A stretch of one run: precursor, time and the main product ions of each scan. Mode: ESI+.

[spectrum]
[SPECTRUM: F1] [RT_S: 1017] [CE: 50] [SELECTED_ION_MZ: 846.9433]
110.0714 (1.000),
112.7794 (0.240),
113.6937 (0.282),
120.0811 (0.318),
129.1020 (0.396),
168.4745 (0.273),
200.5104 (0.290),
218.6594 (0.302),
228.4134 (0.317)

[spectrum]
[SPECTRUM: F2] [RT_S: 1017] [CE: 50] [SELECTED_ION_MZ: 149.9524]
117.3653 (1.000)

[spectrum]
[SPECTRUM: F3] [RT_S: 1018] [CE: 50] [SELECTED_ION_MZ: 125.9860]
51.8613 (0.855),
74.8076 (0.815),
84.9599 (1.000),
85.2946 (0.874),
108.0440 (0.953),
118.5338 (0.814)

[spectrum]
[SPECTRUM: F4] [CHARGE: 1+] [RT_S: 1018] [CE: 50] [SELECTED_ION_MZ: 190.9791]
52.2884 (0.352),
60.1443 (0.317),
94.3059 (0.401),
105.9632 (1.000),
140.1085 (0.411),
141.3558 (0.373)

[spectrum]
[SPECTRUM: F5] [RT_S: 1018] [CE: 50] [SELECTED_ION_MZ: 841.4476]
744.0060 (0.957),
767.4433 (1.000)

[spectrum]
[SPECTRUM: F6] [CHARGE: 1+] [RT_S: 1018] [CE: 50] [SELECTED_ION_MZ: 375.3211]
111.9726 (0.914),
126.1987 (0.878),
133.3730 (0.978),
167.6331 (0.862),
189.1914 (0.872),
302.4254 (1.000),
312.5855 (0.912)

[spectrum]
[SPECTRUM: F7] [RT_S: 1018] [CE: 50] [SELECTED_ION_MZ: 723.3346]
84.0809 (0.795),
85.8734 (0.508),
86.0962 (0.823),
110.0714 (1.000),
120.0812 (0.565),
214.9352 (0.510),
488.3003 (0.490)

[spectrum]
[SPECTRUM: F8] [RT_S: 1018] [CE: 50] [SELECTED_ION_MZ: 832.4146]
110.0705 (1.000),
120.0812 (0.597),
128.8744 (0.377),
551.2809 (0.413),
618.4873 (0.528)

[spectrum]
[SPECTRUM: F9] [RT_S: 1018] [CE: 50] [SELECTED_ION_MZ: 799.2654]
1074.4011 (0.787),
2604.8459 (1.000),
2893.1819 (0.957)

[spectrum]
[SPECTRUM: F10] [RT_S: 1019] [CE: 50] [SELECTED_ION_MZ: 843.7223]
841.4460 (1.000)

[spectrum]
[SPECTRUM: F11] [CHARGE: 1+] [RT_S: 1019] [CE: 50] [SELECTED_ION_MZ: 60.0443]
42.0338 (0.025),
43.0178 (0.376),
60.0443 (1.000)

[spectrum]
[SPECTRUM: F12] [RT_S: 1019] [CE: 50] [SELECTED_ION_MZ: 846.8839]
110.0714 (1.000),
120.0803 (0.371),
276.1266 (0.218),
482.4840 (0.223)

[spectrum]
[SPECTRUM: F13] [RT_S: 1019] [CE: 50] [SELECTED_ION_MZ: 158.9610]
52.3329 (1.000),
61.6065 (0.918),
62.5583 (0.915),
90.9483 (0.836),
121.7455 (0.956)

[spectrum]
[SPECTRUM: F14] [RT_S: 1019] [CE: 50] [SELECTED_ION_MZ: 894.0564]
109.6929 (0.122),
110.0713 (1.000),
120.0808 (0.271),
129.1026 (0.272)

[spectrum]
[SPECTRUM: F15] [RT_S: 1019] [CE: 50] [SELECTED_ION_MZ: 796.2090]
351.1983 (0.767),
363.7198 (0.843),
616.0677 (0.786),
629.4355 (1.000)

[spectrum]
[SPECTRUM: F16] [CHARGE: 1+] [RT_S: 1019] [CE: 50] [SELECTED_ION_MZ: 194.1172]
58.0652 (0.260),
107.0492 (0.242),
135.0439 (1.000),
194.1169 (0.522)

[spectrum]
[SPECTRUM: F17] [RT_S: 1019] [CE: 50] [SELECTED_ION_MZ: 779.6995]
480.3022 (1.000)

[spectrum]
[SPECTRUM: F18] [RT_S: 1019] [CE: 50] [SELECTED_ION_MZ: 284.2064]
53.3789 (0.949),
127.5552 (0.839),
203.1578 (1.000),
215.9279 (0.812)

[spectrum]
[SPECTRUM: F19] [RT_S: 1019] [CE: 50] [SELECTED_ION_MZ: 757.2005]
84.0808 (0.703),
86.0962 (0.629),
110.0714 (1.000),
232.1617 (0.277),
567.1223 (0.260),
571.3806 (0.328),
652.5166 (0.282)

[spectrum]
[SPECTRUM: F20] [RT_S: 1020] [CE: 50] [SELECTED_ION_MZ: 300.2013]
113.9752 (0.931),
198.0666 (0.957),
211.2607 (1.000),
222.9620 (0.943)

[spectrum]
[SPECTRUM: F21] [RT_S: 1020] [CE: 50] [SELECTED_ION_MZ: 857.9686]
413.0616 (0.812),
465.0012 (0.736),
687.7673 (0.896),
700.3065 (0.694),
792.1123 (1.000)

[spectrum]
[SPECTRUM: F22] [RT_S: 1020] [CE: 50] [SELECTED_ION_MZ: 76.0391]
57.4407 (0.410),
76.0395 (1.000)

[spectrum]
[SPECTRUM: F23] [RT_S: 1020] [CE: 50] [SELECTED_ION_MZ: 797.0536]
677.7106 (1.000)

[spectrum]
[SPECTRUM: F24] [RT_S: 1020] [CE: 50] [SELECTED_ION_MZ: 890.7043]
513.6730 (0.965),
547.8212 (1.000)

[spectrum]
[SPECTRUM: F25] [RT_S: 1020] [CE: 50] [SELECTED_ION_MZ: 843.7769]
839.7567 (1.000)

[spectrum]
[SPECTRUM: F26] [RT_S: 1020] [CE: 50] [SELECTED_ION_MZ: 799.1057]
444.0355 (1.000),
447.2196 (0.797)

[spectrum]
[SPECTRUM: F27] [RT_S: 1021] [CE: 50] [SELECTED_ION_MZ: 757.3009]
83.9960 (0.379),
84.0809 (0.780),
86.0962 (0.555),
93.0864 (0.323),
110.0717 (1.000),
120.0806 (0.500)

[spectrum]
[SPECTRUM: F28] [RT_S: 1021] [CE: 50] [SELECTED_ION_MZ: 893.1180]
401.4834 (0.919),
481.2670 (0.835),
647.7529 (1.000),
672.1933 (0.980)

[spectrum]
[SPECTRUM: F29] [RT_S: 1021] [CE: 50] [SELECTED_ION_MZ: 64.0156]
40.1357 (0.795),
41.3390 (1.000),
49.0568 (0.754),
50.8484 (0.748),
51.5237 (0.801),
54.8264 (0.798),
59.0876 (0.841),
60.2097 (0.829),
62.0608 (0.747),
62.1755 (0.844)

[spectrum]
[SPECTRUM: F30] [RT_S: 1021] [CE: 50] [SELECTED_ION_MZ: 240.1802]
94.6414 (1.000),
128.4289 (0.885),
151.5869 (0.947)

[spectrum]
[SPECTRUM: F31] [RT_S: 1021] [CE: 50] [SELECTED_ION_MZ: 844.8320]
93.0446 (0.193),
110.0710 (1.000),
120.0810 (0.260),
129.1025 (0.377)

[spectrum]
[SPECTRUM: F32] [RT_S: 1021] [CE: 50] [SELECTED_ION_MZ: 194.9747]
45.0334 (1.000),
57.0834 (0.131),
80.0958 (0.142),
89.0600 (0.286)

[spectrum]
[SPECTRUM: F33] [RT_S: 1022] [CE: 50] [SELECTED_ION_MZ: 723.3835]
84.0807 (0.447),
86.0967 (0.407),
110.0717 (1.000),
299.7891 (0.387),
699.7054 (0.346)

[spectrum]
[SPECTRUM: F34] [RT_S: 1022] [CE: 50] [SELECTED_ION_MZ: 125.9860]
99.2580 (0.464),
100.6866 (0.374),
108.0443 (1.000)

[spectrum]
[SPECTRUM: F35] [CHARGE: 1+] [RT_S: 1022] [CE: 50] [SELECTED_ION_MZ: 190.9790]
44.5702 (0.269),
52.4557 (0.295),
68.1851 (0.278),
68.7872 (0.246),
77.6050 (0.263),
94.6870 (0.269),
105.9633 (1.000),
122.3025 (0.278),
131.4053 (0.319),
157.1156 (0.281)

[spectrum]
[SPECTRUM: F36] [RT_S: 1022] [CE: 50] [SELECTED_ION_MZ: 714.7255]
1015.9962 (0.890),
1107.2163 (0.870),
2160.9373 (1.000)

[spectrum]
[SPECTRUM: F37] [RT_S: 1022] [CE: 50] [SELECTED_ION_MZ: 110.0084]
50.5279 (0.861),
53.4225 (0.900),
73.9279 (0.989),
88.7793 (1.000)

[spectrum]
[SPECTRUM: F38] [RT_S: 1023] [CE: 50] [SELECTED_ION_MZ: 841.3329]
1104.1543 (1.000),
4501.1411 (0.987)

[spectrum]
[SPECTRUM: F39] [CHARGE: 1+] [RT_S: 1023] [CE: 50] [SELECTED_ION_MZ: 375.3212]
50.3212 (0.796),
51.6732 (0.773),
53.2631 (0.799),
58.7237 (0.877),
80.8271 (0.730),
115.4569 (1.000),
116.5017 (0.886),
131.6575 (0.863),
146.7476 (0.775)

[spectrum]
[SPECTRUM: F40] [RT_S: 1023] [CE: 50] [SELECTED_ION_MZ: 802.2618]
84.0809 (0.672),
86.0964 (0.950),
110.0713 (1.000),
143.1793 (0.381),
330.2405 (0.405)

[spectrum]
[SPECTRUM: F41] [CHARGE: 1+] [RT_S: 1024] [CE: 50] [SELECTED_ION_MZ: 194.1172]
58.0651 (0.327),
107.0492 (0.270),
135.0437 (1.000),
138.0118 (0.073),
194.1174 (0.562)

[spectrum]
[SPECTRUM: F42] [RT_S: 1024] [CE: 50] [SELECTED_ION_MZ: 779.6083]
400.0263 (1.000),
443.6576 (0.902)

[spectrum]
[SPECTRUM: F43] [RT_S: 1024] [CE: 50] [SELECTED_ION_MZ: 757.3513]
84.0809 (0.367),
86.0964 (0.458),
110.0714 (1.000),
120.0812 (0.490),
129.1024 (0.536),
152.9221 (0.254),
493.1011 (0.306)

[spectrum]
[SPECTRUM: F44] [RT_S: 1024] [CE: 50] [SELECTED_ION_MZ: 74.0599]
46.0651 (1.000),
74.0599 (0.066)

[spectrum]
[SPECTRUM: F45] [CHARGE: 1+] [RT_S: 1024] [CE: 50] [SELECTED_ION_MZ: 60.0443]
42.0337 (0.020),
43.0178 (0.338),
60.0443 (1.000)

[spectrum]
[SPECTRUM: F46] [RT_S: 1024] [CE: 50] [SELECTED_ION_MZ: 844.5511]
110.0712 (1.000),
120.0800 (0.223),
129.1025 (0.349),
130.4050 (0.148),
256.6420 (0.159)

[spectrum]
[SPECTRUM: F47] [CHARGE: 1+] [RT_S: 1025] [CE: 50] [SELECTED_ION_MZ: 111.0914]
70.0651 (0.173),
111.0916 (1.000)

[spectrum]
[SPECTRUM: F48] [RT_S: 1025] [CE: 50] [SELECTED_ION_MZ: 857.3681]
468.0583 (0.670),
854.0113 (1.000)

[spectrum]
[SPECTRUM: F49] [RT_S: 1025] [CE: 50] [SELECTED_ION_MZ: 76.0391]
48.5067 (0.438),
71.8633 (0.529),
76.0393 (1.000)

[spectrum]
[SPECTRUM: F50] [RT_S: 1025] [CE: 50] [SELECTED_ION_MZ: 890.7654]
406.1595 (0.788),
767.4246 (0.966),
809.9430 (0.857),
850.6642 (1.000)

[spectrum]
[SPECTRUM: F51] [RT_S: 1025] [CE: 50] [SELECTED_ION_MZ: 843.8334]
473.7115 (0.945),
520.1757 (0.987),
731.5488 (1.000)

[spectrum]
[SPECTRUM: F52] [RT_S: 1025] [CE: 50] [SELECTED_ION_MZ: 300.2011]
51.7340 (1.000),
76.8540 (0.872),
105.0422 (0.853),
125.4156 (0.811),
171.9745 (0.885),
177.1857 (0.893),
189.7440 (0.944),
272.4501 (0.953)

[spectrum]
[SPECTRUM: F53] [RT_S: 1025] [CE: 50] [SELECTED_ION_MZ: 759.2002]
451.7919 (1.000),
528.2440 (0.864),
542.4702 (0.799),
574.9551 (0.848),
578.5607 (0.870),
584.2570 (0.849),
596.9932 (0.846),
602.6161 (0.825),
659.8494 (0.781),
694.0075 (0.825)

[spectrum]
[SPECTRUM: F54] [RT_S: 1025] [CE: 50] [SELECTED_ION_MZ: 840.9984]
403.6969 (0.867),
480.5399 (0.925),
497.2461 (0.832),
501.2610 (0.817),
562.2349 (0.829),
586.1509 (0.773),
680.6170 (0.795),
704.8392 (1.000),
795.3360 (0.856),
835.5602 (0.810)

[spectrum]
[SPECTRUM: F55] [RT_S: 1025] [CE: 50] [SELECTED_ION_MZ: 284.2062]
65.4005 (1.000),
65.4958 (0.841),
141.2872 (0.932)

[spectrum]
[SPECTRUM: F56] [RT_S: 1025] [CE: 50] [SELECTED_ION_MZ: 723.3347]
84.0807 (0.859),
86.0964 (0.985),
110.0713 (1.000),
120.0807 (0.752)

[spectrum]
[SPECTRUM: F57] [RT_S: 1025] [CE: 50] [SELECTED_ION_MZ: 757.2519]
83.0602 (0.379),
84.0807 (0.708),
86.0962 (0.313),
110.0714 (1.000),
120.0811 (0.482),
185.9711 (0.297),
286.8946 (0.313)

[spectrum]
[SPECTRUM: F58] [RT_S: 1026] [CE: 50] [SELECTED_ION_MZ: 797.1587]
405.3834 (0.935),
619.2961 (0.961),
778.3580 (1.000)

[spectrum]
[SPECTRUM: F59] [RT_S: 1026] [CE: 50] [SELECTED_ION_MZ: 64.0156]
61.8379 (1.000)

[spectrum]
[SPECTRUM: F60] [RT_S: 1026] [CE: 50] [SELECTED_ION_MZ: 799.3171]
775.0571 (1.000)

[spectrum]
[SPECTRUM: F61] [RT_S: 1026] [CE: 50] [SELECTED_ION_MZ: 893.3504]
433.6557 (1.000),
615.7361 (0.972),
665.5747 (0.916)

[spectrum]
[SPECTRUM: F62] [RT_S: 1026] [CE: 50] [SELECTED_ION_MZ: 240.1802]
56.7202 (0.901),
168.8777 (0.931),
200.1730 (0.817),
228.4291 (1.000)

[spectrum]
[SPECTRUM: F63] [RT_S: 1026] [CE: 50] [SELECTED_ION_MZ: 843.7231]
406.6499 (0.968),
578.2099 (1.000),
648.0441 (0.927)

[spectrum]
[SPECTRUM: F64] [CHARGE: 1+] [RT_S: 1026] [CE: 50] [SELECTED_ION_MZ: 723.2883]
84.0809 (0.505),
86.0961 (0.508),
110.0714 (1.000),
120.0806 (0.518),
255.9018 (0.319)

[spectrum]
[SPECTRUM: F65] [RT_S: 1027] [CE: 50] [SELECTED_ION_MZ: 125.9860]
43.5558 (0.533),
84.9593 (1.000),
103.9101 (0.588),
108.0446 (0.765)

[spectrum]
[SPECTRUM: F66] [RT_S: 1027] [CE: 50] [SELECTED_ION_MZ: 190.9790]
43.1910 (0.333),
43.4105 (0.339),
46.8531 (0.332),
49.2720 (0.333),
61.5241 (0.352),
79.2202 (0.347),
94.8547 (0.375),
105.9631 (1.000)

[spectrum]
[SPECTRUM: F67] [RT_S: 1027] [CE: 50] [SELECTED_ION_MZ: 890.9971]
876.4166 (1.000)

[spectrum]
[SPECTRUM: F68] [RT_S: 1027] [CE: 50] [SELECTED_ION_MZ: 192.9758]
49.1522 (1.000),
56.6909 (0.997)

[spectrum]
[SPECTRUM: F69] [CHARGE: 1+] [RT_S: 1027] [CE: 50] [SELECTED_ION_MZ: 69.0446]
49.0951 (0.120),
69.0447 (1.000)

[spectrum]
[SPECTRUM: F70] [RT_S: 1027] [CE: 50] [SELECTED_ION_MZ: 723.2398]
805.4058 (0.792),
1324.4462 (0.830),
1342.0884 (0.874),
2205.1152 (0.987),
4352.2930 (1.000)

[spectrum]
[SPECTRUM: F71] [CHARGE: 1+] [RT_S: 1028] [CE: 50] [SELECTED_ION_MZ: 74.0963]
46.0651 (0.104),
74.0964 (1.000)

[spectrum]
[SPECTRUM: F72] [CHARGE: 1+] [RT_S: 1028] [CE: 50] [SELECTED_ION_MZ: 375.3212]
64.5863 (1.000),
151.5041 (0.771),
201.8644 (0.955),
217.1770 (0.906),
234.7437 (0.957),
273.3586 (0.815)

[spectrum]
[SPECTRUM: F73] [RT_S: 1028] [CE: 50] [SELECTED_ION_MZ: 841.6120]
841.3300 (1.000),
2198.2014 (0.911)

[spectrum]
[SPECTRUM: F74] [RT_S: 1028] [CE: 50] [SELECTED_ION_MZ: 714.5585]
529.7466 (1.000),
684.2197 (0.812)

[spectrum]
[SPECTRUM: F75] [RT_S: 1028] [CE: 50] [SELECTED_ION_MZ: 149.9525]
48.0727 (1.000),
50.0473 (0.971),
109.8535 (0.920),
122.9755 (0.796)

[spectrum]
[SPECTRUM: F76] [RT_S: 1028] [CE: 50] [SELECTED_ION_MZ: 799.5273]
431.6232 (1.000)

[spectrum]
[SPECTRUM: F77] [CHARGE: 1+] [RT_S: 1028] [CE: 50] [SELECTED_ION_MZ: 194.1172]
58.0652 (0.333),
107.0491 (0.187),
135.0438 (1.000),
194.1180 (0.505)

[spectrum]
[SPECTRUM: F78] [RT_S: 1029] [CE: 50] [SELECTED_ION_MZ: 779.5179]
647.9776 (1.000),
750.8553 (0.986)

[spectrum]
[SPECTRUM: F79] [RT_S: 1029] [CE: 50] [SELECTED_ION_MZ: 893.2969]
410.8436 (0.995),
619.4761 (0.995),
698.7145 (1.000),
727.9488 (0.919)

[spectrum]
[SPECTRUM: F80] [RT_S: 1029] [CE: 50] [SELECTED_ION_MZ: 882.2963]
95.7194 (0.855),
228.4203 (1.000),
340.6223 (0.739),
526.0645 (0.688)

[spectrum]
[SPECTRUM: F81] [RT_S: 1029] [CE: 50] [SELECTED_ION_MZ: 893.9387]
97.2831 (0.118),
110.0713 (1.000),
120.0812 (0.274),
129.1022 (0.374),
186.6961 (0.114)

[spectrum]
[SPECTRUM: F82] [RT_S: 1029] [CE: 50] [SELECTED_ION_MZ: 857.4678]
663.3774 (0.820),
726.4481 (1.000)

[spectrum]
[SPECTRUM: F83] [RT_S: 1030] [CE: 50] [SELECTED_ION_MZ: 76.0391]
64.9981 (0.362),
65.5468 (0.404),
76.0394 (1.000)

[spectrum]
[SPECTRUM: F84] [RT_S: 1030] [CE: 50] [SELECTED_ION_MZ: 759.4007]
83.0600 (0.279),
84.0806 (0.979),
86.0963 (0.785),
110.0716 (1.000),
120.0804 (0.347),
129.1023 (0.468)

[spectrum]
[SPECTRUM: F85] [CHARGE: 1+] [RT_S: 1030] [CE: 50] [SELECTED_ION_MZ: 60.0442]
42.0336 (0.017),
43.0178 (0.333),
60.0443 (1.000)

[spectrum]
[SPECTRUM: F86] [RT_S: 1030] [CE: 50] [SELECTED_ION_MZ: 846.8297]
110.0713 (1.000),
113.8630 (0.182),
120.0812 (0.261),
129.1028 (0.328),
283.2217 (0.177),
778.9328 (0.221)

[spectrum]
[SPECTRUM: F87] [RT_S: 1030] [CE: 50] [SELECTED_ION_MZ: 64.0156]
47.0161 (1.000),
61.8170 (0.954)

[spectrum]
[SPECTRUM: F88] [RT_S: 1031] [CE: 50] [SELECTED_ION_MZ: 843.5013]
839.7308 (1.000)

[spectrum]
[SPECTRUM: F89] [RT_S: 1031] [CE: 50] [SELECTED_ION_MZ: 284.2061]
58.3073 (0.832),
61.1860 (0.817),
90.8199 (1.000),
156.2176 (0.768)

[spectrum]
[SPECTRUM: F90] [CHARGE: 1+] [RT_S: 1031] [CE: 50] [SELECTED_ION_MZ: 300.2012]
58.8226 (0.920),
79.8846 (0.940),
84.7972 (0.980),
88.1091 (1.000),
99.5089 (0.975)

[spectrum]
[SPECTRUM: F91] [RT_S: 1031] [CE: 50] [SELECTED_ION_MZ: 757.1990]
84.0806 (0.433),
86.0963 (0.746),
110.0715 (1.000),
120.0807 (0.488),
358.2814 (0.267),
398.2588 (0.256),
409.1304 (0.256)

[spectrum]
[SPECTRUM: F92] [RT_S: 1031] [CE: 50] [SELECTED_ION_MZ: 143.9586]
71.3962 (0.316),
72.0808 (1.000)

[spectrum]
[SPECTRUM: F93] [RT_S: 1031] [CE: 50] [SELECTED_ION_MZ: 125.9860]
40.2941 (0.526),
70.5027 (0.569),
84.9596 (1.000),
108.0448 (0.856)

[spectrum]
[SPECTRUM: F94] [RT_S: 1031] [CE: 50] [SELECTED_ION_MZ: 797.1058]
464.2534 (1.000),
565.7249 (0.998)

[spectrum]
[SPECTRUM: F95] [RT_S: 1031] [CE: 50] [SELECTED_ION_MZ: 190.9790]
47.4791 (0.256),
52.7963 (0.238),
105.9632 (1.000),
108.0466 (0.291),
165.2055 (0.254)

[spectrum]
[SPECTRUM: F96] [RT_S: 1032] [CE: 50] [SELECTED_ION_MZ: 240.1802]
64.5330 (0.678),
228.4293 (1.000),
236.4141 (0.585)

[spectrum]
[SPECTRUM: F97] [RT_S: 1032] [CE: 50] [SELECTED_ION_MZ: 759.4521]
620.3085 (1.000)

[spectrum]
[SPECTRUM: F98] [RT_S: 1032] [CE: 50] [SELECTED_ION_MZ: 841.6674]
764.3705 (1.000)

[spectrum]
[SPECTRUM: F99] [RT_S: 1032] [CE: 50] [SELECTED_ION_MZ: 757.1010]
84.0807 (0.887),
86.0965 (0.468),
89.9401 (0.296),
110.0715 (1.000),
129.1022 (0.411),
210.9174 (0.286)

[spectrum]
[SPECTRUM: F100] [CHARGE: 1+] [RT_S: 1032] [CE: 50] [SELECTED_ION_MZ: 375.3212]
53.7328 (0.459),
97.0554 (0.429),
148.2963 (0.540),
228.4307 (1.000)

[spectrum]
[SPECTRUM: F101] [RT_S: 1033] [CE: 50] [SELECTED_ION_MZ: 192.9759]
94.5260 (0.819),
107.9601 (1.000),
137.8605 (0.639),
141.4992 (0.618)

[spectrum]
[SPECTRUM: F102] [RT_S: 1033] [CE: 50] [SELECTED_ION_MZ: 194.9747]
45.0334 (1.000),
89.0600 (0.508),
109.9592 (0.172),
136.0478 (0.231)

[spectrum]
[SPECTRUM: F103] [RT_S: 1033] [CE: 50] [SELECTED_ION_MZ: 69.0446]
48.4896 (0.090),
69.0448 (1.000)

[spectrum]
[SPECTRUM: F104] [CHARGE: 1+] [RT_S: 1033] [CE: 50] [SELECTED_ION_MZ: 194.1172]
58.0653 (0.266),
107.0495 (0.361),
116.0475 (0.077),
135.0442 (1.000),
194.1175 (0.643)

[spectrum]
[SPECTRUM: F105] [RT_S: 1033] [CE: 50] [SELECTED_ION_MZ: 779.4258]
496.2971 (0.988),
620.4969 (1.000)

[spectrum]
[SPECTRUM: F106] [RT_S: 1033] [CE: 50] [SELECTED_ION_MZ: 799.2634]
767.4305 (1.000),
794.7476 (0.929)

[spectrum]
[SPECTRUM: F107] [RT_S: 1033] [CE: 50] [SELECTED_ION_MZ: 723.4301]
84.0807 (0.993),
86.0963 (0.815),
110.0714 (1.000),
120.9102 (0.469),
129.1025 (0.606)

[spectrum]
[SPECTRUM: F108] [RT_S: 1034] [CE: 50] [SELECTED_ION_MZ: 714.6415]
1085.3320 (0.851),
2150.4963 (0.754),
5344.7192 (1.000)

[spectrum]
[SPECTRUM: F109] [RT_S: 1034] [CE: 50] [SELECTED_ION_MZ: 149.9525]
42.5422 (0.795),
56.4390 (0.889),
71.5386 (1.000),
72.3140 (0.787),
105.9632 (0.851),
116.8243 (0.802),
119.0861 (0.825),
133.0820 (0.767)

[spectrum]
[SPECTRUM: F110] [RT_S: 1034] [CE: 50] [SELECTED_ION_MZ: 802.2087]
84.0807 (0.790),
86.0962 (0.597),
110.0715 (1.000),
129.1031 (0.366),
166.8616 (0.268)

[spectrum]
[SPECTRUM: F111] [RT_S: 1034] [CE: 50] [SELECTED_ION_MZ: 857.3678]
405.7771 (0.490),
411.8590 (0.479),
503.4377 (0.544),
644.0916 (0.513),
661.9210 (0.528),
695.7096 (0.480),
725.9352 (0.617),
726.4373 (1.000),
753.4851 (0.547),
829.6392 (0.584)

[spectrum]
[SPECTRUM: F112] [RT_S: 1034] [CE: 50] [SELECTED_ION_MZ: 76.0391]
40.7235 (0.292),
44.9517 (0.292),
56.7513 (0.306),
76.0393 (1.000)

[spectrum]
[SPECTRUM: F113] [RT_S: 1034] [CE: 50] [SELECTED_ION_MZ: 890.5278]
406.1568 (0.824),
538.2539 (0.857),
876.5005 (1.000),
887.4052 (0.920)

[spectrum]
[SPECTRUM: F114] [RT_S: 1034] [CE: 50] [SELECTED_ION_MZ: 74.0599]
46.0651 (1.000),
74.0601 (0.098)

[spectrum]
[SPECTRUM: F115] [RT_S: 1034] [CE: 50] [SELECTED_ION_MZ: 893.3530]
539.8586 (1.000)

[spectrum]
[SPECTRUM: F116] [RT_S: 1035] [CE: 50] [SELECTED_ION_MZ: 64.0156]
40.4411 (0.865),
40.6900 (0.979),
51.6790 (0.826),
58.0757 (1.000),
58.0794 (0.904),
60.5312 (0.796),
60.7030 (0.872)

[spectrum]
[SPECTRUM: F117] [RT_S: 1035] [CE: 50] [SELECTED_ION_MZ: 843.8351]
843.5636 (0.921),
869.4984 (0.875),
1562.8090 (0.708),
3080.6980 (0.825),
5048.5918 (1.000)

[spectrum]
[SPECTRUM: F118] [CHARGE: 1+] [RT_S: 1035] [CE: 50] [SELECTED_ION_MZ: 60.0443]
42.0337 (0.024),
43.0178 (0.340),
60.0443 (1.000)

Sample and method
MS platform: Thermo Orbitrap Exploris 240
Run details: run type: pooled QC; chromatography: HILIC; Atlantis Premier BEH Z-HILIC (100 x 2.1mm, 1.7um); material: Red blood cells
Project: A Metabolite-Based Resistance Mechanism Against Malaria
